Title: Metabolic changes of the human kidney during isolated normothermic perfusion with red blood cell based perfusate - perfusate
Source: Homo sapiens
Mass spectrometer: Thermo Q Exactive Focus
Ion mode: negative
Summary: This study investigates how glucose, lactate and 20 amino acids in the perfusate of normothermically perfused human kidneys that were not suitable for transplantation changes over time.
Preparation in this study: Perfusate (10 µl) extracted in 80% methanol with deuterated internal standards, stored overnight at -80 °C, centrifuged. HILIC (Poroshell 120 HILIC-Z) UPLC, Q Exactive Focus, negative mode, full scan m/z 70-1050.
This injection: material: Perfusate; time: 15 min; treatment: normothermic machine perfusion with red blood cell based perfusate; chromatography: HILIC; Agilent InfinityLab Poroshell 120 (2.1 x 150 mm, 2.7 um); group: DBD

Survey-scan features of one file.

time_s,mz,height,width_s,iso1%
91,185.118,4.7e5,4,-
91,398.485,4.5e5,2,-
91,467.374,4.1e5,2,38
91,215.165,3.6e5,2,-
91,213.149,3.5e5,2,-
91,445.332,3.3e5,2,25
91,311.222,3.2e5,2,-
91,129.056,1.8e6,14,7
91,353.160,5.2e5,4,22
91,167.020,4.3e5,4,-
92,158.939,6.5e5,25,-
92,145.112,3.4e5,4,-
93,225.110,5.5e5,13,-
94,166.054,1.3e6,16,-
94,84.009,4.5e5,16,-
94,346.099,5.3e6,16,-
94,155.874,7.9e5,17,-
95,141.017,6.5e6,21,4
96,157.872,4.2e5,17,-
97,348.094,3.4e5,16,12
97,347.102,6.2e5,16,-
100,343.025,3.9e5,9,-
100,159.102,4.4e7,8,9
100,157.087,5.9e5,9,-
102,146.966,3.1e6,30,-
103,120.038,6.0e5,26,-
105,134.865,3.2e5,13,-
107,243.899,2.7e6,7,-
107,245.894,1.0e6,5,4
107,216.880,7.6e5,6,-
107,218.876,4.2e5,6,-
108,187.134,1.6e6,3,9
109,203.129,9.4e5,8,11
109,189.861,4.6e5,8,-
109,191.858,3.3e5,8,-
114,132.900,5.0e5,8,-
115,115.007,1.2e6,18,5
115,182.093,6.9e5,15,8
116,115.921,1.6e6,11,-
116,130.944,1.2e6,12,-
116,94.980,1.1e6,8,-
116,172.958,4.3e5,6,-
116,216.853,3.7e5,13,-
117,155.001,4.9e6,7,2
118,239.095,9.0e5,6,6
118,165.019,1.3e6,33,-
119,156.996,4.6e5,5,-
119,121.031,4.1e5,7,-
119,224.062,3.3e5,4,29
120,283.264,3.1e7,3,20
120,116.928,1.6e7,7,-
120,281.248,1.1e7,3,19
120,279.233,7.6e6,3,18
120,303.232,2.0e6,4,20
120,117.928,1.9e6,7,7
120,379.251,1.5e6,2,18
120,78.919,8.2e5,7,-
120,114.934,7.3e5,7,-
120,111.020,7.0e5,9,-
120,119.947,6.6e5,14,-
120,327.232,5.4e5,3,24
120,377.236,4.8e5,3,23
120,311.168,4.8e5,6,19
120,325.184,4.7e5,6,16
120,118.927,4.6e5,6,-
120,317.225,4.2e5,2,17
120,345.281,3.7e5,2,17
120,375.220,3.6e5,2,19
120,255.233,6.1e7,2,18
120,87.009,3.5e6,7,4
120,253.217,2.7e6,2,15
120,351.220,2.5e6,2,16
120,269.248,9.7e5,3,18
120,80.917,9.4e5,7,-
120,319.240,9.4e5,2,20
120,277.217,5.6e5,2,17
120,241.217,1.5e6,2,13
120,291.209,9.2e5,2,17
120,151.051,8.4e5,3,8
120,315.253,8.2e5,2,31
120,350.358,7.1e5,2,15
121,254.371,2.1e7,2,14
121,253.365,4.7e6,2,-
121,322.055,3.2e6,8,8
121,227.201,3.0e6,2,15
121,130.957,7.9e5,7,-
121,314.392,6.7e5,2,16
121,252.358,5.8e5,2,-
121,229.057,3.8e5,3,-
121,199.170,6.9e5,3,14
122,171.139,9.4e5,4,12
122,157.123,5.1e6,5,9
122,277.144,7.3e5,3,17
124,129.056,1.6e6,11,7
124,169.123,4.3e5,6,-
124,143.107,2.7e8,6,9
124,225.111,8.0e5,5,11
125,203.129,2.1e6,6,9
125,287.222,9.1e5,4,17
127,194.905,2.8e6,94,-
127,143.152,6.5e5,4,9
127,195.905,4.4e5,69,-
129,129.092,7.5e5,10,8
132,141.092,6.5e6,11,9
134,115.076,1.6e6,21,7
136,187.134,1.6e6,11,10
141,134.865,5.2e5,60,-
143,132.868,7.7e5,75,-
151,343.025,4.9e5,38,-
156,353.160,5.7e5,15,21
162,195.079,9.4e5,36,-
169,171.008,1.7e6,18,-
180,281.036,3.8e5,24,-
182,151.026,5.5e6,27,5
182,279.038,1.3e6,24,-
182,121.029,5.8e5,30,-
182,208.934,5.6e5,59,-
187,173.005,2.5e6,31,-
187,136.028,3.3e5,29,-
189,94.925,8.4e5,121,-
190,92.025,3.4e5,28,-
191,135.031,2.8e7,30,5
193,171.008,7.5e6,31,-
194,172.011,4.1e5,30,-
196,123.949,5.3e5,45,-
200,330.918,4.0e5,42,-
201,89.969,7.6e5,48,-
201,142.973,3.0e6,46,-
201,140.976,2.9e6,46,-
201,195.976,1.9e6,40,-
201,193.979,1.4e6,40,-
201,92.928,1.2e6,117,-
201,144.970,1.0e6,46,-
201,197.973,9.2e5,40,-
201,125.946,5.5e5,47,-
201,369.155,4.0e5,69,21
201,198.954,3.9e5,43,-
203,72.943,1.3e6,54,-
203,87.972,1.0e6,49,-
203,252.941,4.3e5,47,-
204,70.946,1.5e6,54,-
208,162.842,6.4e5,94,-
210,158.939,1.7e6,52,-
210,220.971,6.2e5,69,-
211,164.839,6.2e5,94,-
212,238.912,4.5e5,52,-
214,216.853,3.7e5,28,-
215,150.025,2.6e6,33,-
215,96.970,1.4e6,124,-
215,159.939,7.0e5,106,-
216,148.028,7.4e6,34,-
216,98.967,4.9e5,123,-
217,160.935,2.4e6,40,-
217,174.964,5.4e5,14,11
218,149.031,3.2e5,31,-
219,165.019,9.9e5,35,-
220,131.035,3.2e5,15,-
223,131.071,4.4e6,23,-
228,261.087,3.3e5,29,-
228,137.891,7.3e5,60,-
234,175.047,5.4e5,32,6
235,136.891,8.0e6,84,-
237,135.894,2.9e6,84,-
237,132.900,1.6e6,69,-
237,134.895,2.8e7,83,-
237,112.051,1.8e7,32,-
239,113.055,7.8e5,32,-
241,146.966,2.5e6,88,-
246,119.947,4.8e5,57,-
249,214.027,3.2e5,51,-
250,178.051,4.5e6,58,-
252,179.054,4.2e5,49,-
261,303.050,3.7e5,37,-
284,115.007,9.8e5,310,-
291,267.073,2.2e6,53,-
298,109.040,3.5e5,415,-
317,186.103,2.2e6,421,-
317,147.092,1.1e6,378,-
317,158.072,8.9e5,438,11
320,146.983,4.4e5,70,-
320,200.119,6.5e5,554,-
323,171.027,9.2e5,72,-
323,214.135,3.3e5,468,-
325,91.028,5.5e5,57,-
325,135.894,4.6e5,8,-
325,376.110,4.3e5,58,-
326,135.894,4.8e5,64,-
326,185.012,3.5e5,59,-
329,89.024,8.3e7,59,3
331,187.042,2.4e7,48,7
331,186.045,5.5e6,47,-
334,201.038,1.4e6,50,-
338,161.913,4.1e5,148,-
379,263.103,3.3e5,50,-
390,243.899,5.7e5,122,-
400,216.853,5.8e5,165,-
404,103.040,1.4e6,50,5
428,269.087,5.6e5,165,-
437,115.007,8.6e5,131,-
437,277.073,7.3e5,46,9
438,186.103,1.7e6,2,-
440,194.905,1.3e6,103,-
442,186.103,1.7e6,4,-
446,186.103,1.7e6,204,-
447,73.029,8.0e5,197,-
460,278.981,2.4e6,49,-
460,225.061,6.7e5,40,9
460,367.105,1.0e6,30,14
460,215.032,8.5e6,50,6
465,143.035,7.6e5,63,-
467,242.051,4.1e6,56,-
467,359.119,7.6e5,31,14
468,179.056,1.1e7,61,7
468,101.024,7.8e5,66,-
468,240.080,6.4e5,56,-
468,222.076,3.9e5,46,9
469,113.024,7.8e5,60,-
470,161.045,1.4e6,63,-
470,186.100,4.3e5,51,-
471,121.031,6.2e5,237,-
471,71.014,3.3e5,5,-
472,239.077,7.3e6,60,-
472,160.935,7.6e5,138,-
472,246.121,4.5e5,57,11
476,369.120,2.6e6,39,-
478,84.009,4.0e5,49,-
478,112.985,3.3e5,275,-
478,135.971,3.6e5,232,-
478,158.939,1.0e6,76,2
480,167.021,4.5e6,17,-
482,368.124,6.3e5,41,-
485,361.134,3.2e5,35,-
487,271.103,6.1e5,25,-
487,266.088,5.3e5,28,-
488,237.077,4.0e5,19,-
488,84.009,3.5e5,9,-
490,244.067,9.1e6,38,6
490,103.040,3.8e5,17,9
490,363.150,3.3e5,24,15
492,217.048,1.5e7,38,7
492,183.075,5.5e5,32,-
492,163.061,5.0e5,28,-
494,181.071,4.9e7,34,7
494,241.093,5.4e6,32,-
495,146.046,8.5e5,10,5
496,242.096,4.3e5,31,-
497,310.114,2.9e6,7,12
497,370.139,2.3e6,22,-
497,308.098,6.3e5,7,13
497,227.077,5.1e5,18,-
497,128.035,8.8e6,8,6
497,371.136,8.8e6,22,-
497,279.089,4.0e5,45,-
497,227.960,3.6e5,7,-
500,372.139,1.1e6,22,-
500,280.997,7.3e5,32,-
500,367.135,6.9e5,8,-
502,171.066,5.1e5,9,9
503,185.056,3.6e6,11,7
504,164.071,1.2e6,20,9
508,103.003,7.1e5,16,-
509,285.045,5.9e5,70,-
513,132.868,1.3e6,158,-
516,130.087,4.4e6,29,-
525,123.021,4.4e5,32,4
528,73.029,7.4e5,239,-
530,134.865,1.3e6,134,-
533,203.082,6.7e5,16,11
536,128.035,1.7e6,13,-
539,176.092,4.3e5,20,-
545,148.043,3.5e5,24,-
556,185.056,7.8e5,14,8
569,116.072,1.1e6,21,6
569,180.066,1.1e6,18,-
572,124.007,3.3e6,16,2
572,208.985,4.7e5,15,2
579,114.056,5.2e5,16,7
582,127.001,7.0e5,57,-
589,146.966,1.9e6,81,-
590,146.046,1.9e6,72,5
590,172.958,3.8e5,89,-
593,141.017,1.3e7,104,-
594,156.990,5.0e5,103,-
598,142.020,6.3e5,96,-
598,105.019,3.9e5,26,-
601,135.030,3.3e5,19,-
605,105.019,3.6e5,5,-
606,234.975,4.7e5,73,-
608,123.021,1.0e6,27,3
608,239.077,1.3e6,19,8
608,179.056,1.3e6,23,-
608,242.051,5.9e5,21,7
622,247.990,3.2e5,71,-
625,88.040,2.6e6,15,-
627,235.973,3.3e5,74,-
627,194.906,1.4e6,37,-
627,115.921,3.4e5,12,-
629,165.019,3.1e6,43,-
629,118.051,6.7e5,15,-
629,159.077,3.6e5,20,-
631,121.029,5.1e5,90,-
641,299.024,5.7e5,8,6
641,389.038,3.3e5,6,15
641,145.014,6.0e5,23,6
642,195.051,3.0e7,12,7
642,187.097,4.1e5,13,-
643,294.976,7.6e5,8,-
643,197.055,3.7e5,12,7
644,398.098,7.0e5,7,-
644,399.094,2.9e6,7,12
645,391.108,1.3e6,6,13
645,232.046,3.9e5,11,-
648,145.061,2.4e6,15,5
648,561.147,1.4e6,13,21
648,553.161,7.7e5,9,-
649,560.151,3.4e5,10,-
649,104.035,4.9e5,14,-
651,644.188,6.0e5,14,-
652,357.103,6.6e7,14,14
652,715.212,1.7e6,9,27
652,439.106,4.7e5,16,-
652,103.003,3.2e5,40,-
653,457.028,9.4e5,15,23
653,216.853,4.3e5,1,-
654,723.198,5.3e5,12,-
654,352.996,1.5e6,10,-
654,120.038,9.2e5,286,-
654,354.993,7.1e5,10,24
654,85.029,4.8e5,8,-
654,111.008,3.4e5,13,-
655,173.009,1.1e7,13,7
655,129.019,3.5e6,13,-
656,348.001,1.7e7,11,-
656,706.110,5.0e5,9,-
657,173.496,4.8e5,10,-
657,216.853,3.2e5,1,-
657,94.990,8.4e5,22,-
658,705.111,3.9e5,9,-
659,350.001,6.2e5,10,-
659,347.002,1.3e7,12,-
660,455.070,6.1e6,6,14
660,348.998,5.3e6,10,-
660,173.995,1.1e6,10,12
660,172.998,3.1e6,10,2
660,350.995,6.5e5,11,-
660,293.018,5.8e5,5,8
660,133.014,3.3e5,11,-
661,146.046,6.0e6,12,6
661,157.091,6.4e6,10,-
661,156.084,7.0e5,9,-
661,128.035,4.2e5,13,-
661,351.997,3.7e5,11,-
664,87.009,1.1e6,52,-
665,389.050,4.3e6,13,10
665,158.939,8.9e5,22,-
665,133.050,5.4e5,130,-
665,687.139,3.2e5,13,29
665,391.008,1.5e6,17,19
666,313.052,7.1e6,8,17
666,215.067,1.2e6,10,-
666,96.960,4.3e6,12,-
666,156.022,2.0e6,8,14
666,117.019,6.9e5,13,5
667,174.898,1.1e6,8,-
668,426.997,5.5e5,10,-
670,174.898,1.2e6,12,-
670,293.087,6.2e5,15,-
670,466.989,3.8e5,17,-
671,172.900,1.3e6,18,-
672,464.991,4.2e5,17,15
672,291.083,3.8e7,15,11
672,333.022,7.9e5,13,13
672,329.030,4.2e7,14,11
672,351.011,5.1e5,14,12
672,659.066,3.5e5,11,25
673,164.011,1.8e7,15,11
673,307.554,3.2e5,14,30
673,166.007,4.1e5,14,-
674,616.115,4.9e5,13,29
674,329.531,4.6e5,9,-
675,112.985,4.7e5,208,-
675,145.050,5.9e5,11,7
675,128.951,4.3e5,18,-
677,416.095,5.2e5,12,-
682,288.072,1.7e7,12,12
682,387.997,6.0e5,10,20
682,565.187,5.2e5,12,-
682,270.062,3.5e5,12,12
684,563.182,9.2e6,12,22
684,503.161,4.2e6,12,20
684,347.101,1.4e6,75,-
687,216.853,4.6e5,1,-
689,601.138,5.4e5,9,22
690,389.059,4.7e5,9,13
690,289.104,3.8e6,10,11
693,94.980,1.4e6,45,-
693,194.905,7.8e5,8,-
693,216.853,5.2e5,5,-
693,455.081,6.0e5,10,12
693,178.972,3.4e5,10,-
